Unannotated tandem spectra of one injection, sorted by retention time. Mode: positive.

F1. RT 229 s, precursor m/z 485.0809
279.009,19.9
353.964,19.6
354.958,22.7
357.000,27.2
421.078,24.5
428.109,30.6
437.965,19.8
440.089,22.8
454.116,59.2
456.057,100.0
457.072,17.2
459.178,42.0
462.464,17.1
465.841,31.2
466.067,59.0
467.915,21.6
468.125,19.2
476.366,17.6

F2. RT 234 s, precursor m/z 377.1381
197.114,29.3
251.141,69.2
256.991,15.0
292.227,22.4
309.990,16.6
314.105,15.2
317.004,17.3
319.928,16.5
320.945,16.0
322.051,100.0
331.118,25.6
332.023,18.0
341.244,25.3
347.916,24.4
350.020,43.4
359.151,74.9
360.144,54.0
361.104,45.7

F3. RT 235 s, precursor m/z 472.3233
241.158,8.3
310.158,7.2
338.084,8.6
339.091,6.8
385.091,11.5
386.992,8.4
411.038,5.5
412.970,15.1
415.953,9.9
425.059,10.2
438.053,4.9
443.043,100.0
444.054,25.0
444.952,23.5
445.229,22.0
454.062,7.6
455.187,65.8
456.233,13.1

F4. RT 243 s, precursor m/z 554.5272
437.874,14.2
438.927,10.0
478.046,9.1
491.177,9.1
492.004,17.4
493.071,10.7
493.986,17.6
494.965,15.8
495.993,100.0
496.968,30.1
497.984,74.6
509.986,14.8
519.998,13.1
535.106,18.8
536.072,36.0
537.011,28.1
538.085,21.9
545.449,8.9

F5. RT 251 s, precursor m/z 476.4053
231.147,8.6
286.053,5.9
312.709,6.9
341.212,6.2
347.347,7.4
372.339,8.7
412.967,6.1
413.200,6.3
428.930,6.4
429.924,13.6
439.043,7.2
440.143,12.0
448.399,7.5
449.155,7.0
457.179,20.3
459.205,100.0
460.206,17.0
462.084,9.1

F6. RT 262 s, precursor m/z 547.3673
177.110,11.7
252.909,10.8
253.124,12.2
253.987,15.1
472.234,40.2
483.080,82.3
484.129,23.5
485.050,100.0
486.101,23.3
503.184,12.5
514.390,12.7
518.126,21.9
519.270,22.5
525.473,11.7
528.131,35.3
529.030,22.5
530.057,18.3
531.112,14.4

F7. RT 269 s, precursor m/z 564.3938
321.127,5.6
322.181,11.7
334.020,7.0
431.163,6.9
435.241,11.7
436.114,7.7
466.129,5.5
470.058,5.7
527.048,6.8
528.153,10.2
530.123,8.0
531.027,5.9
545.080,14.9
546.114,58.6
547.197,100.0
548.224,82.7
548.453,9.3
557.084,8.9

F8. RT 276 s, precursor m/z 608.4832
313.928,10.6
352.041,11.6
403.071,10.0
406.491,10.7
499.317,8.2
517.074,10.3
546.076,8.8
551.145,8.7
561.034,16.5
562.036,18.2
562.998,13.8
571.963,9.5
576.999,11.7
589.233,18.1
590.048,27.2
590.903,15.8
591.225,100.0
592.203,33.7

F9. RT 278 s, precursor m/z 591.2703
295.190,45.0
334.155,38.2
336.152,29.5
518.050,32.6
529.151,36.0
544.797,34.1
546.075,37.5
546.906,30.2
548.068,50.9
549.895,33.9
557.139,58.0
562.045,48.9
569.877,29.9
571.881,35.1
572.117,70.1
574.097,100.0
575.079,39.1
584.697,34.3

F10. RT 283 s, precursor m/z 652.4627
356.098,41.8
581.130,38.1
587.976,28.3
591.080,56.2
605.070,31.8
606.107,24.8
607.064,34.7
616.075,38.9
616.987,28.0
619.115,27.1
633.110,83.9
633.881,28.6
634.244,77.0
635.050,100.0
635.335,76.2
636.180,33.3
636.355,25.0
644.210,24.0

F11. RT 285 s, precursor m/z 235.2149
119.091,18.3
130.991,13.3
164.899,22.3
176.002,14.3
177.131,43.1
189.106,100.0
189.865,21.1
190.979,32.9
193.991,20.1
198.025,17.2
199.897,16.7
204.022,21.8
205.178,20.4
207.022,17.6
216.128,24.3
217.085,61.3
217.222,15.4
224.928,20.5

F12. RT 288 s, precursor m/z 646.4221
278.028,38.7
288.024,17.6
306.048,22.2
316.090,14.7
320.015,39.4
332.033,31.2
334.013,59.0
347.988,14.4
350.026,95.1
351.049,26.5
352.052,18.3
467.111,19.0
476.096,34.9
522.109,18.1
550.027,21.1
602.129,28.7
628.111,100.0
629.099,43.9

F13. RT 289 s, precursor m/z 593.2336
179.095,7.3
197.063,9.4
215.142,9.9
225.161,9.4
243.120,30.1
244.104,4.7
261.099,43.5
279.138,70.2
280.206,7.4
297.106,89.9
315.122,9.0
521.200,6.5
539.200,14.6
540.199,4.8
557.179,37.9
558.135,14.8
575.187,100.0
576.121,25.1

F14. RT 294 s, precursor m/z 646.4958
332.017,63.2
333.014,16.6
334.066,32.9
350.058,26.9
351.026,15.9
352.052,12.7
517.053,13.8
519.039,23.7
520.047,16.5
545.122,54.0
546.127,18.1
610.041,19.2
611.111,13.1
616.036,12.7
627.157,28.6
628.113,100.0
629.075,81.7
630.066,30.5

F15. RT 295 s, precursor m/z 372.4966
146.147,18.5
199.154,39.9
200.144,6.4
227.129,100.0
228.134,11.0
245.155,2.4
259.135,7.5
354.183,58.8
355.254,14.1

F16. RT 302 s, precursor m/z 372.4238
146.127,20.9
147.099,2.7
199.167,44.2
200.191,6.6
227.149,100.0
228.119,9.4
245.121,3.1
259.094,6.3
353.160,2.9
354.230,71.0
355.204,16.1

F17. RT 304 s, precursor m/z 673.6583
332.016,27.4
376.075,27.6
609.061,24.2
610.144,33.4
612.129,30.6
626.026,39.1
628.149,66.7
637.100,40.0
638.977,25.8
641.055,38.8
654.091,70.7
654.400,26.4
655.254,74.7
655.970,100.0
656.255,28.5
657.055,27.0
657.224,27.4
658.460,32.4

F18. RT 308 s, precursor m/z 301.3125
111.047,12.3
158.115,11.4
169.084,12.4
180.991,8.5
229.037,19.9
239.222,10.4
243.068,16.3
247.153,14.5
256.028,8.9
265.226,25.4
280.115,9.0
282.035,15.0
283.153,100.0
284.185,31.3
285.095,16.3
285.866,13.2
291.022,8.5
293.053,14.7

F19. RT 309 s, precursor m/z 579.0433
248.803,2.5
279.084,2.5
301.120,100.0
302.105,20.1
352.866,2.6
523.360,4.8
532.219,4.4
533.958,2.9
535.182,9.1
542.136,5.6
544.071,3.1
555.826,3.6
559.251,5.0
560.193,15.0
561.087,6.6
562.344,4.4
563.007,4.1
577.305,16.0

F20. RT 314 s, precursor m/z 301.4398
171.101,8.2
202.865,8.3
209.178,9.3
221.077,24.8
229.147,9.9
229.866,9.0
231.241,21.3
239.022,13.8
248.205,6.9
265.191,47.9
265.950,9.3
272.978,8.7
282.029,39.6
283.158,100.0
284.212,42.4
284.336,7.7
285.177,10.2
291.022,7.2

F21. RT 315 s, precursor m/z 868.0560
378.282,2.4
396.336,3.2
412.225,4.2
414.337,23.9
415.292,7.1
576.310,2.3
721.323,4.2
722.379,62.6
723.359,58.1
724.385,10.6
833.555,2.4
850.037,2.5
850.431,8.8
851.405,3.3
866.478,100.0

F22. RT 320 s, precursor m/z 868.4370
378.304,2.1
414.310,4.7
415.272,1.7
416.276,1.3
722.379,14.5
723.348,13.8
724.384,5.9
851.496,0.6
866.577,3.3
868.442,100.0

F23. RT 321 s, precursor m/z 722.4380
357.049,12.6
359.095,17.7
414.310,22.3
415.371,12.4
420.051,30.4
422.094,20.1
576.334,71.4
577.371,31.7
578.275,10.4
639.192,25.0
641.145,12.9
657.199,100.0
658.156,46.6
659.214,65.2
660.216,19.7
702.176,15.8
703.097,12.2
705.112,9.6

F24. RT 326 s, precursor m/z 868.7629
378.289,17.9
379.330,5.4
394.338,8.2
398.306,5.9
414.295,25.3
415.338,14.1
416.470,4.0
577.313,3.8
721.327,5.4
722.405,69.9
723.400,77.0
724.377,28.8
822.955,4.0
850.489,100.0
851.471,47.8
852.408,13.3
866.598,36.1
866.749,5.1

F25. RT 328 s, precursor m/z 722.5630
379.288,12.9
414.302,55.5
415.302,24.8
576.302,80.6
577.290,76.5
578.280,30.8
657.992,23.0
659.277,17.2
660.124,12.3
686.114,15.6
702.408,13.4
702.842,15.4
703.323,18.7
703.797,16.6
704.326,100.0
705.295,50.7
711.885,13.3
720.348,47.2

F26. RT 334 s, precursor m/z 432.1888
157.203,7.2
251.212,11.7
317.104,6.0
358.322,6.0
369.255,5.4
372.046,5.8
387.119,6.6
395.209,6.3
396.022,8.7
398.182,7.4
403.112,5.2
412.229,13.2
413.116,23.6
413.400,5.4
414.246,20.9
415.172,13.1
416.183,7.9
430.269,100.0

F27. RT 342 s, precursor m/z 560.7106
157.083,3.7
161.085,9.1
186.241,6.5
197.146,4.1
253.201,21.5
366.299,7.8
367.243,12.6
368.378,13.5
380.278,25.7
381.404,9.9
382.209,6.8
398.282,95.8
398.379,15.2
399.302,100.0
400.093,4.2
441.335,11.7
528.459,3.4
541.060,4.9

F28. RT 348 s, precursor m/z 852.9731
398.311,28.4
399.205,15.9
400.412,4.3
561.310,4.4
706.408,67.1
707.399,100.0
708.350,38.5
850.533,9.0
851.455,5.9

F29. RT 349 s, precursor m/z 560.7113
211.065,2.7
302.996,2.6
366.261,6.1
367.251,3.4
373.116,2.4
380.346,15.9
381.266,6.4
398.310,100.0
399.343,34.3
400.265,7.2
464.084,2.4
498.991,5.2
515.773,2.5
529.108,3.1
541.162,10.0
542.236,9.4
543.233,9.5
544.168,9.4

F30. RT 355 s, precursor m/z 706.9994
297.147,6.1
380.246,12.2
381.368,4.4
398.345,32.2
399.330,12.3
560.357,100.0
561.338,64.7
562.337,21.9
645.058,9.3
646.938,4.2
660.003,4.1
687.107,4.9
687.384,5.0
687.980,5.0
688.326,8.0
689.157,8.2
704.441,6.0
705.379,13.8

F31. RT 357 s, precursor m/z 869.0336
398.409,5.6
399.305,4.3
704.225,8.4
706.367,24.0
707.348,25.0
708.312,10.4
709.418,4.6
722.362,14.6
723.404,13.7
724.267,7.2
820.649,4.5
848.010,4.6
848.328,6.0
849.417,8.5
850.273,7.2
864.564,4.9
866.491,100.0
867.404,15.3

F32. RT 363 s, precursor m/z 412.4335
126.131,8.9
145.077,6.1
155.119,6.2
173.107,22.7
206.124,10.0
209.117,8.1
234.186,6.1
267.146,36.0
268.155,9.9
368.266,8.0
380.284,8.0
382.244,6.5
394.239,14.9
395.247,11.0
396.251,20.4
397.282,100.0
398.238,20.6
410.274,64.7

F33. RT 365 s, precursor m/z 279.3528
111.148,22.3
151.178,13.2
157.104,14.4
176.052,33.1
178.051,11.8
179.995,21.6
185.134,19.1
192.070,13.7
199.226,12.1
200.071,12.1
214.101,14.2
217.112,20.3
219.137,15.2
243.052,42.4
245.103,41.6
260.192,58.3
261.142,100.0
263.126,21.2

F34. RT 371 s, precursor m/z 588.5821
166.983,23.8
171.207,29.1
179.074,16.7
199.146,100.0
227.173,38.2
245.134,93.6
246.094,26.6
263.078,63.1
263.236,29.2
280.723,46.0
281.148,16.8
282.176,16.2
337.075,26.9
338.986,18.5
448.007,15.7
553.147,25.4
569.599,16.2
579.041,21.3

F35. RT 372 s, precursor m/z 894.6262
315.969,7.7
317.983,11.6
334.068,37.6
335.021,6.8
336.025,6.2
418.116,6.0
474.161,5.9
534.143,6.2
560.085,12.6
568.171,5.6
578.091,20.5
578.281,5.3
596.055,31.9
596.228,5.6
612.095,13.5
613.601,7.3
614.114,100.0
615.117,35.2

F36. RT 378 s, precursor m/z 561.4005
157.048,4.7
159.095,4.8
163.213,4.6
183.181,4.5
185.142,9.3
199.122,33.2
200.148,8.6
203.125,4.7
217.141,12.6
227.150,16.0
245.132,58.4
246.135,17.0
263.122,29.2
264.104,4.4
281.060,100.0
282.083,6.7
282.245,7.0
543.099,4.8

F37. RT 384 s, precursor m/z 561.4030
163.138,8.3
171.145,4.7
173.147,4.8
185.171,16.7
199.149,49.4
200.193,4.2
201.099,4.0
209.165,7.2
217.143,13.2
227.098,33.2
228.071,4.5
245.135,82.1
246.141,15.5
263.110,43.8
264.188,8.2
281.111,100.0
281.703,5.5
282.165,11.7

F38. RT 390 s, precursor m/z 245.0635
117.135,9.0
131.104,15.7
145.095,11.1
147.091,8.4
155.087,7.7
159.137,16.2
183.119,17.9
185.108,40.6
197.106,16.7
199.118,100.0
200.143,14.0
201.157,13.5
209.092,10.9
215.137,14.2
217.144,17.9
218.145,6.5
225.096,19.5
227.093,54.5

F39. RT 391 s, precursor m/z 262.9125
117.130,8.9
133.124,11.0
159.119,15.0
183.114,11.4
185.116,11.4
187.189,8.9
197.123,18.3
199.178,30.8
201.089,11.9
215.130,54.9
216.076,8.5
217.131,28.1
225.134,14.4
227.104,25.6
243.065,92.6
244.056,16.9
245.115,100.0
246.183,14.4

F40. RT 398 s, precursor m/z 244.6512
131.126,16.3
143.092,7.3
145.100,8.0
157.100,12.0
159.134,14.7
161.062,7.6
171.073,7.2
173.162,9.1
183.112,10.7
185.133,44.4
197.153,8.4
199.124,100.0
203.055,6.6
209.113,12.5
215.085,6.9
217.097,14.0
225.135,8.0
227.082,57.7

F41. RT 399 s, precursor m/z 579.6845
199.070,2.3
245.198,2.5
300.071,3.6
301.116,100.0
302.087,14.5
303.107,69.9
433.083,2.4
439.203,5.8
439.676,3.1
440.115,11.4
440.664,4.9
479.047,5.3
481.002,2.3
555.061,3.1
560.202,7.2
561.206,6.5
562.061,5.2
563.127,2.6

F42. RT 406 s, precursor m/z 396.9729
126.164,11.8
133.147,10.6
147.055,12.0
269.209,12.3
311.243,10.6
335.050,9.4
338.175,12.7
351.069,11.8
352.163,21.4
353.298,18.7
366.273,9.6
376.938,11.9
377.319,10.4
378.037,26.2
379.182,11.9
380.175,26.1
381.265,100.0
382.282,25.9

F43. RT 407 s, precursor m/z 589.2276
245.120,59.4
303.151,43.8
305.024,27.8
306.088,27.5
307.098,49.9
308.115,28.1
337.036,32.6
447.130,28.1
447.665,39.1
448.087,48.5
449.141,37.0
449.661,43.0
486.150,28.4
552.221,39.9
570.162,69.9
571.149,95.8
572.221,100.0
573.106,38.7

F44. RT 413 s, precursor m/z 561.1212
157.190,4.1
185.113,16.0
189.130,7.7
199.132,72.7
200.185,8.9
201.207,4.4
209.145,5.6
217.180,26.5
227.138,21.0
245.144,87.5
246.127,16.1
263.158,28.6
264.192,3.4
280.114,8.2
281.093,100.0
282.070,13.8
542.225,3.2
543.208,4.9

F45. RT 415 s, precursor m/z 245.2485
131.140,10.5
143.129,6.0
145.122,11.6
157.105,8.9
159.149,6.2
163.082,5.0
171.158,7.4
183.126,6.0
185.133,29.5
189.099,6.3
199.130,100.0
200.158,10.2
201.177,8.6
203.075,5.4
209.070,14.6
217.143,12.5
227.128,43.1
228.089,5.0

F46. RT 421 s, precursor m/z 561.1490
183.065,2.6
199.131,9.5
200.095,2.3
217.162,3.2
227.124,2.9
245.167,15.6
246.179,2.1
263.087,6.9
279.204,100.0
280.172,24.0
281.127,20.1
282.160,2.5
303.115,2.3
305.113,5.8
523.249,2.6
541.178,3.9
542.166,4.3
544.216,2.3

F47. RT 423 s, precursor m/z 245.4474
119.074,7.8
131.117,13.7
143.049,7.5
145.076,10.5
157.132,17.3
159.123,12.6
171.058,7.1
173.117,11.0
175.062,7.5
185.124,49.4
189.088,8.4
199.118,100.0
200.138,15.2
201.222,10.5
209.094,14.2
217.155,16.8
227.102,65.0
228.048,7.7

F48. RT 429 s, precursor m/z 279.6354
148.108,23.5
149.023,16.8
168.178,23.9
173.068,23.0
180.031,87.5
199.054,26.5
200.961,17.1
216.080,17.3
217.032,22.5
219.101,20.3
225.177,28.1
230.022,17.3
243.148,48.6
245.238,33.9
260.042,28.0
261.144,100.0
262.040,25.6
263.093,44.9

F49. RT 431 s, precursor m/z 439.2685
277.160,8.4
279.141,9.0
305.141,7.7
309.165,7.9
321.177,7.5
323.121,7.4
333.976,9.3
380.037,13.8
392.285,8.6
398.125,7.4
402.222,8.1
403.193,26.1
404.193,12.2
417.068,7.3
419.229,14.8
420.244,22.8
421.209,100.0
422.225,32.8

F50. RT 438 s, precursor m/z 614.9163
316.012,54.0
317.068,17.3
318.105,18.7
334.071,61.2
335.043,75.6
337.037,23.9
473.030,22.6
473.530,16.0
474.068,32.1
474.555,30.7
476.007,14.3
513.211,25.0
529.088,20.9
570.090,12.2
586.024,17.3
595.128,23.6
596.094,100.0
597.071,35.7

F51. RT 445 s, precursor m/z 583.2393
287.111,12.9
302.095,11.5
303.125,100.0
304.088,13.1
480.116,7.2
490.071,8.6
507.190,7.3
525.013,7.2
538.952,7.5
541.048,11.2
543.045,13.3
547.017,9.0
556.254,6.7
564.172,45.3
565.206,38.0
565.869,9.5
566.239,27.0
574.570,6.8

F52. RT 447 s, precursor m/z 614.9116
287.127,19.2
303.148,70.7
304.114,7.8
318.108,10.3
333.099,12.4
334.029,24.8
335.099,100.0
336.049,19.2
529.151,7.3
568.060,7.3
570.089,13.5
578.169,8.6
580.175,7.1
595.162,21.5
596.173,32.5
596.898,9.7
597.155,18.9
598.207,17.0

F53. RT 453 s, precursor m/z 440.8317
227.120,9.1
281.154,12.0
299.139,8.3
321.234,9.5
334.041,13.7
335.160,14.3
339.121,9.5
353.206,24.2
380.012,12.6
387.197,12.9
398.119,9.2
403.238,25.2
404.317,11.1
405.220,47.3
421.225,84.0
422.256,30.8
423.242,100.0
424.262,26.4

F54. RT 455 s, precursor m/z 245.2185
131.090,8.8
145.117,7.2
157.092,8.8
159.071,13.3
161.040,9.3
171.100,12.3
173.118,8.6
175.137,7.4
183.076,9.5
185.142,47.8
189.115,13.0
199.124,100.0
200.153,19.5
201.125,12.3
203.090,7.5
217.113,23.4
227.094,65.8
228.068,8.4

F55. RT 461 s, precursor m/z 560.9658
199.198,37.4
217.099,21.2
227.158,24.7
245.126,100.0
263.142,58.5
281.108,52.3
399.244,14.0
505.272,26.3
507.210,16.6
523.216,44.1
524.226,22.9
525.137,44.2
540.892,16.2
541.235,70.0
542.058,33.7
542.271,16.2
543.198,86.1
544.124,21.3

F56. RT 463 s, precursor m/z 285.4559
122.111,17.6
129.989,18.6
172.022,25.0
184.928,21.0
193.080,28.2
204.209,15.9
225.038,21.3
240.161,27.3
242.243,16.0
243.763,17.4
248.053,32.7
249.188,41.9
260.897,19.9
266.127,79.6
267.143,100.0
268.281,27.1
270.084,20.7
271.146,29.8

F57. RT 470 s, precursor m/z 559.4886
183.135,11.6
197.158,19.1
199.137,26.2
225.122,9.4
227.165,14.8
243.132,45.2
245.122,51.0
261.112,60.6
262.139,9.7
263.106,44.3
279.102,43.4
297.060,32.0
505.253,15.6
523.179,51.2
524.196,15.2
540.226,19.2
541.142,100.0
542.113,38.9

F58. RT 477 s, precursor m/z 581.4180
171.141,4.0
285.050,10.7
301.106,3.2
304.127,3.6
319.097,100.0
320.081,16.4
321.074,3.7
519.130,2.3
534.184,3.1
537.019,2.9
545.056,2.8
555.026,2.0
557.476,4.4
562.175,6.1
563.247,11.9
564.187,7.1
565.178,4.5
565.549,2.1

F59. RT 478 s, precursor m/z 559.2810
199.106,27.9
215.169,17.4
243.083,37.6
244.167,13.2
245.117,31.1
261.119,43.9
263.133,90.2
278.946,9.1
279.246,17.8
297.108,24.8
504.990,11.1
522.314,17.3
523.127,41.9
540.041,17.0
540.255,21.6
541.165,100.0
541.847,11.5
542.182,23.1

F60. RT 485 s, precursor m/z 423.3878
171.190,12.6
207.121,10.7
277.079,10.5
283.135,13.1
295.102,19.6
309.099,13.0
311.131,15.1
325.144,20.7
335.140,13.5
353.176,19.7
365.217,16.9
369.133,18.8
387.330,13.6
393.298,13.7
404.210,18.6
405.222,100.0
406.260,27.9
407.221,17.8

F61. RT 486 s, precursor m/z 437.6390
303.059,50.1
304.100,20.9
320.121,19.3
334.097,23.0
339.195,27.2
347.208,15.1
351.143,22.8
375.244,19.3
379.126,31.8
383.094,16.4
391.088,15.1
393.214,18.2
397.126,58.1
403.225,63.5
418.218,27.6
419.192,69.5
420.180,46.0
421.239,100.0

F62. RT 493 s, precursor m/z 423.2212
171.142,18.2
241.118,15.8
259.124,18.3
279.072,12.8
281.094,12.7
293.162,12.3
307.191,12.3
335.186,15.9
337.097,11.6
353.160,36.1
377.213,24.0
387.206,23.0
393.177,13.0
395.285,22.6
403.240,88.5
404.174,31.8
405.209,100.0
406.247,28.1

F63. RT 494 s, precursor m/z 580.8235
285.075,11.8
301.157,6.9
317.089,49.3
318.127,17.3
319.126,100.0
320.160,23.3
404.226,5.6
448.183,7.6
483.170,5.2
522.121,6.0
536.098,6.9
538.090,12.4
561.030,5.6
562.109,10.3
563.190,27.9
564.149,12.0
565.187,6.2
579.201,6.8

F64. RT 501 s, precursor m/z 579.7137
285.159,9.0
317.118,100.0
318.108,15.1
319.114,14.7
320.112,3.0
433.065,3.5
481.134,3.2
518.056,2.7
519.323,4.4
534.150,3.9
534.899,4.2
535.211,3.0
539.888,3.6
560.250,3.0
560.939,3.9
561.239,3.7
562.211,4.3
563.176,10.3

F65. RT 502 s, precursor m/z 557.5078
199.123,55.3
227.120,16.6
231.099,14.8
241.155,17.4
245.151,73.0
246.155,19.2
249.124,29.8
259.106,62.6
261.117,32.5
263.143,57.6
277.127,54.2
278.132,13.9
295.123,43.7
503.184,27.2
521.136,54.7
522.188,31.7
539.175,100.0
540.172,36.3

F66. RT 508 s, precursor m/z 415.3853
115.078,6.1
117.122,3.8
119.110,100.0
120.120,11.3
127.063,6.6
133.064,14.5
246.984,2.7
259.063,9.9
277.049,16.0
278.093,2.7
279.093,5.7
295.061,43.0
296.118,6.4
397.111,17.3

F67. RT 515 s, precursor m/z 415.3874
115.088,2.1
117.104,2.4
119.128,100.0
120.122,8.0
127.075,8.8
133.059,9.8
134.151,4.0
151.086,4.8
247.100,5.0
258.956,5.4
277.050,12.0
278.103,3.2
279.065,6.5
295.065,30.6
346.023,2.9
356.207,2.8
392.316,2.1
397.149,22.4

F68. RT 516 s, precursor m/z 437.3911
147.141,10.8
173.049,27.6
198.088,13.9
243.094,12.8
283.105,14.1
303.051,100.0
304.112,13.9
321.156,10.3
341.122,17.4
349.087,10.2
376.202,8.9
401.122,9.2
403.251,19.5
409.140,8.8
418.148,14.7
419.132,40.5
420.129,25.9
421.235,18.2

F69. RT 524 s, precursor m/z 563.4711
199.225,11.6
303.088,33.8
465.006,22.9
487.963,14.0
491.159,18.5
517.050,11.2
518.030,18.5
519.177,100.0
520.116,16.2
521.255,15.5
532.022,11.6
544.222,17.5
545.098,22.3
546.133,34.6
546.411,18.6
547.159,43.9
553.165,14.1
555.036,13.6

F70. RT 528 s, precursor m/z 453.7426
187.125,58.2
188.116,11.0
201.145,8.6
212.126,29.2
213.114,20.4
226.130,16.5
227.195,8.6
290.055,11.7
297.213,9.2
318.034,20.9
319.057,9.0
321.047,9.7
355.230,100.0
356.196,21.8
409.134,9.0
419.277,9.2
435.182,12.9
437.218,19.4

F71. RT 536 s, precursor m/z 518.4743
184.100,100.0
185.057,4.1
441.023,2.2
470.978,2.3
499.102,2.8
500.260,93.1
501.289,25.8
502.258,6.1

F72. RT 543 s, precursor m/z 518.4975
184.075,22.7
500.218,100.0
501.275,34.0
502.266,6.9

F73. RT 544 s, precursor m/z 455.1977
175.108,78.6
279.133,15.1
349.145,14.6
351.142,18.5
355.223,7.9
367.089,63.4
368.180,26.9
369.170,48.0
379.306,8.0
401.124,10.0
409.249,11.9
412.147,8.8
419.216,49.4
435.247,16.3
436.111,10.9
437.222,100.0
438.299,41.4
439.451,10.3

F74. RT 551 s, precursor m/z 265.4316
121.110,39.5
125.020,21.4
135.076,38.1
137.120,19.1
145.162,17.0
149.063,37.4
153.091,25.1
155.014,24.0
167.095,79.5
168.105,17.9
177.052,60.6
178.086,20.9
191.169,17.4
194.072,100.0
195.045,39.8
229.170,21.8
246.019,18.5
247.193,26.8

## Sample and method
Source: Fungi
Acquired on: amaZon X
Preparation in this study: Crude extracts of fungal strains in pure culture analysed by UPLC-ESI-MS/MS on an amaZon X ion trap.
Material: crude extract of pure fungal culture
Method: UPLC-ESI-MS/MS, amaZon X
Setting: root endosphere isolate
Dataset: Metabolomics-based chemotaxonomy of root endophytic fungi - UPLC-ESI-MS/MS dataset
